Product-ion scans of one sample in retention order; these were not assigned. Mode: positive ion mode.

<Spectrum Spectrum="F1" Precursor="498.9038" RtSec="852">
<mzs>90.977 158.939 158.963 162.997 165.115 206.892 208.892 216.927 226.845 226.952 227.065 248.997 281.922 294.938 298.973 304.962 326.876 342.872 360.921 362.931 428.911 429.162 430.910 438.943 455.972 456.882 497.094 497.152</mzs>
<intensities>38 7 30 8 5 7 14 11 5 100 9 7 6 10 8 8 8 5 5 32 7 5 9 5 7 6 7 5</intensities>
</Spectrum>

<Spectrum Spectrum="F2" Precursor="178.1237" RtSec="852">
<mzs>91.054 92.982 104.987 137.074 145.086 150.095 162.104 178.125</mzs>
<intensities>6 10 10 11 12 4 5 100</intensities>
</Spectrum>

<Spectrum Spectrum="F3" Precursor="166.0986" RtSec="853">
<mzs>82.946 124.088 125.083 125.113 148.089 149.083 150.054 166.098</mzs>
<intensities>7 44 20 6 13 14 4 100</intensities>
</Spectrum>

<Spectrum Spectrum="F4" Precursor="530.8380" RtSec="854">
<mzs>80.945 82.943 90.977 155.952 158.964 184.984 190.023 198.963 206.892 226.952 227.959 242.852 265.092 298.863 300.852 309.109 330.914 346.896 352.801 360.928 362.923 364.854 380.805 381.787 458.763 487.809 511.203 528.353</mzs>
<intensities>7 7 8 7 46 7 12 11 7 100 10 7 7 12 9 7 10 9 7 7 7 10 10 8 7 13 8 7</intensities>
</Spectrum>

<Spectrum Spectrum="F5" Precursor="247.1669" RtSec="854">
<mzs>80.950 104.006 124.086 125.090 126.097 135.092 173.102 189.059 191.033 206.153 221.166 230.140 247.168</mzs>
<intensities>13 24 100 11 18 13 8 12 8 10 8 8 56</intensities>
</Spectrum>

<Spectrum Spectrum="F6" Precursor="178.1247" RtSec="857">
<mzs>101.095 119.050 121.065 123.070 137.113 163.088 178.125</mzs>
<intensities>8 17 6 5 10 6 100</intensities>
</Spectrum>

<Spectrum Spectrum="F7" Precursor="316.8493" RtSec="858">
<mzs>80.948 82.948 90.978 107.964 142.157 150.927 190.900 208.906 212.106 238.106 247.094 249.864 250.863 271.176 314.992 315.138 315.179</mzs>
<intensities>100 9 6 10 9 9 13 5 8 13 10 7 7 8 13 7 13</intensities>
</Spectrum>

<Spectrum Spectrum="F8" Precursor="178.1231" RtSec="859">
<mzs>109.074 119.052 121.076 123.077 135.092 136.089 152.972 153.926 154.009 155.096 178.124</mzs>
<intensities>14 13 10 17 28 14 7 15 20 10 100</intensities>
</Spectrum>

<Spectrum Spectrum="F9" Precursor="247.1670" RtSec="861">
<mzs>80.946 94.943 124.086 125.092 189.111 199.984 206.140 223.007 223.866 230.895 237.904 247.168</mzs>
<intensities>7 8 100 12 9 6 8 8 5 9 8 73</intensities>
</Spectrum>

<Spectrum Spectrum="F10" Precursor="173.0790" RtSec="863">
<mzs>90.977 101.065 114.073 130.063 159.095 173.077</mzs>
<intensities>14 7 11 16 9 100</intensities>
</Spectrum>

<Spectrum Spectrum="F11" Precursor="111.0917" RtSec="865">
<mzs>82.937 83.058 87.946 88.052 89.006 97.010 100.014 109.022 111.093</mzs>
<intensities>10 6 21 13 12 14 14 22 100</intensities>
</Spectrum>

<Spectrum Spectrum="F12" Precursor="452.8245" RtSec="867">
<mzs>80.949 90.976 132.983 148.936 158.967 206.869 206.900 216.922 216.968 218.921 226.949 228.954 242.844 242.945 252.871 255.983 267.064 270.966 284.920 296.866 299.975 315.959 344.822 385.062 387.468 393.215 405.242 408.968</mzs>
<intensities>71 25 10 8 26 8 8 100 8 8 54 14 7 9 11 9 8 7 10 7 8 12 7 7 7 12 7 8</intensities>
</Spectrum>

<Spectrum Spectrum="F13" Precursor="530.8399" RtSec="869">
<mzs>80.947 90.978 133.976 134.998 158.965 172.044 190.902 192.938 194.023 196.863 200.936 207.016 218.919 226.241 226.953 228.960 260.955 309.130 328.981 340.951 380.917 385.756 392.776 400.993 412.821 412.862 487.962 503.356</mzs>
<intensities>6 11 5 5 24 6 4 4 5 4 6 4 7 4 100 6 4 4 6 4 4 4 5 4 6 4 4 5</intensities>
</Spectrum>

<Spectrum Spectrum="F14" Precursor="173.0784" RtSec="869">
<mzs>76.915 130.065 131.075 133.935 173.077</mzs>
<intensities>10 22 6 4 100</intensities>
</Spectrum>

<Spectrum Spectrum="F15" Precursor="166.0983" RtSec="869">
<mzs>108.004 123.079 124.086 125.104 150.059 166.098</mzs>
<intensities>11 7 72 4 6 100</intensities>
</Spectrum>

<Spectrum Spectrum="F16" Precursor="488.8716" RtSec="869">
<mzs>80.948 90.979 135.000 158.964 185.893 194.166 196.866 216.918 218.919 219.933 226.953 227.959 231.067 268.960 296.866 352.894 354.896 362.934 379.816 382.135 398.974 420.796 422.819 466.995 469.000 486.352 486.425 487.324</mzs>
<intensities>26 6 7 26 6 8 9 32 19 9 100 6 8 7 7 38 13 14 6 12 7 5 7 6 7 12 6 59</intensities>
</Spectrum>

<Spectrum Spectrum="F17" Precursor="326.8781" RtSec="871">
<mzs>80.948 90.977 104.008 133.983 146.086 158.965 175.124 190.028 190.903 216.921 218.924 221.059 222.866 227.150 235.889 239.092 245.871 261.895 279.913 281.899 284.913 289.156 303.920 325.268</mzs>
<intensities>3 100 5 4 4 33 4 2 13 18 9 5 8 3 5 5 3 18 4 4 10 3 5 3</intensities>
</Spectrum>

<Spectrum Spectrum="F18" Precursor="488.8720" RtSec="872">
<mzs>80.944 90.977 107.969 158.965 184.875 184.893 206.892 211.018 216.925 218.926 226.952 242.995 243.955 263.909 266.855 275.896 282.883 308.900 321.946 352.862 352.896 354.895 395.731 420.877 420.902 422.228 422.803 487.323</mzs>
<intensities>18 75 13 55 13 14 30 14 49 14 100 15 12 13 11 17 12 10 10 18 70 26 12 14 14 14 14 58</intensities>
</Spectrum>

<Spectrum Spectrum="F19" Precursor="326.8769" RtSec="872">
<mzs>90.976 125.035 158.965 159.962 169.048 187.983 190.108 190.901 191.029 208.934 210.996 216.919 218.922 220.865 233.912 234.907 241.872 244.891 245.863 249.244 259.116 261.062 263.939 267.060 302.918</mzs>
<intensities>69 8 100 5 5 8 6 11 5 5 6 11 6 5 7 7 7 6 3 6 5 6 7 9 4</intensities>
</Spectrum>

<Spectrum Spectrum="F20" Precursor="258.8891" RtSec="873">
<mzs>80.953 90.976 104.007 122.986 140.069 146.097 147.021 155.967 168.173 175.119 192.042 202.006 207.006 235.969 257.130</mzs>
<intensities>9 100 11 8 12 11 10 14 6 15 5 13 7 11 32</intensities>
</Spectrum>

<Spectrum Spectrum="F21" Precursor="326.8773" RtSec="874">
<mzs>90.977 128.949 141.882 158.961 164.922 176.974 190.879 190.903 204.155 207.122 213.007 215.888 229.891 232.909 238.883 256.822 258.884 258.922 260.827 260.944 262.902 279.910 280.059 325.072</mzs>
<intensities>100 9 16 53 10 10 5 19 5 12 4 7 7 11 9 7 6 7 6 9 8 13 5 5</intensities>
</Spectrum>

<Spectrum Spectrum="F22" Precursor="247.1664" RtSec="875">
<mzs>90.977 124.088 125.073 135.974 138.982 147.918 162.913 165.116 166.092 178.975 191.134 205.985 247.169</mzs>
<intensities>11 97 12 8 9 11 8 20 9 5 12 8 100</intensities>
</Spectrum>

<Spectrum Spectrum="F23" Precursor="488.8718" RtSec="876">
<mzs>80.947 90.973 148.942 156.051 156.982 158.960 175.022 186.906 209.040 216.923 217.932 218.919 226.923 226.951 227.955 228.964 267.059 284.827 284.900 315.940 352.896 354.896 362.729 362.928 374.924 420.830 420.877 487.329</mzs>
<intensities>10 14 9 7 7 28 6 8 7 49 6 10 7 100 6 6 7 11 7 11 46 15 6 10 6 8 18 25</intensities>
</Spectrum>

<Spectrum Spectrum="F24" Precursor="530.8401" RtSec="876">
<mzs>90.976 158.963 200.948 215.789 216.920 221.019 226.954 227.958 230.990 233.917 243.848 244.841 262.146 266.849 268.960 271.975 294.937 298.977 336.805 362.925 384.104 392.935 394.877 396.933 420.794 424.806 459.825 470.951</mzs>
<intensities>45 53 9 7 7 7 100 17 6 7 6 9 7 6 6 9 12 8 6 23 6 6 6 7 6 6 6 7</intensities>
</Spectrum>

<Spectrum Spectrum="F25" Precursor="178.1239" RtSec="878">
<mzs>91.051 110.070 119.049 120.059 134.091 154.967 178.126</mzs>
<intensities>3 2 14 2 3 2 100</intensities>
</Spectrum>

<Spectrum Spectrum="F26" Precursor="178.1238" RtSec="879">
<mzs>91.056 103.889 109.070 119.049 121.079 122.064 123.082 126.840 135.054 136.099 159.089 161.109 178.124</mzs>
<intensities>3 3 2 20 2 3 1 4 2 1 2 2 100</intensities>
</Spectrum>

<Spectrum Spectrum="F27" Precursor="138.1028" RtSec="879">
<mzs>82.071 95.059 98.058 98.097 122.099 123.078 138.104</mzs>
<intensities>8 3 5 5 5 3 100</intensities>
</Spectrum>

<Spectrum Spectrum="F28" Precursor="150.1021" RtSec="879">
<mzs>80.947 82.942 90.092 94.063 121.075 124.084 133.032 134.074 135.068 150.102</mzs>
<intensities>16 9 14 9 10 13 5 5 6 100</intensities>
</Spectrum>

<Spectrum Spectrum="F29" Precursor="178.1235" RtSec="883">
<mzs>117.976 119.049 153.936 155.904 178.124</mzs>
<intensities>4 17 6 5 100</intensities>
</Spectrum>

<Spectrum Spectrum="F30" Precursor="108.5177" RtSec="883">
<mzs>77.998 86.944 87.002 88.003 89.009 96.011 97.011 97.944 98.010 106.012 107.015</mzs>
<intensities>31 21 21 12 32 25 43 28 100 29 31</intensities>
</Spectrum>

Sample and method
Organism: Mus musculus
Mass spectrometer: Bruker impact HD (Q-TOF)
Time: embryonic day 15.5
Study: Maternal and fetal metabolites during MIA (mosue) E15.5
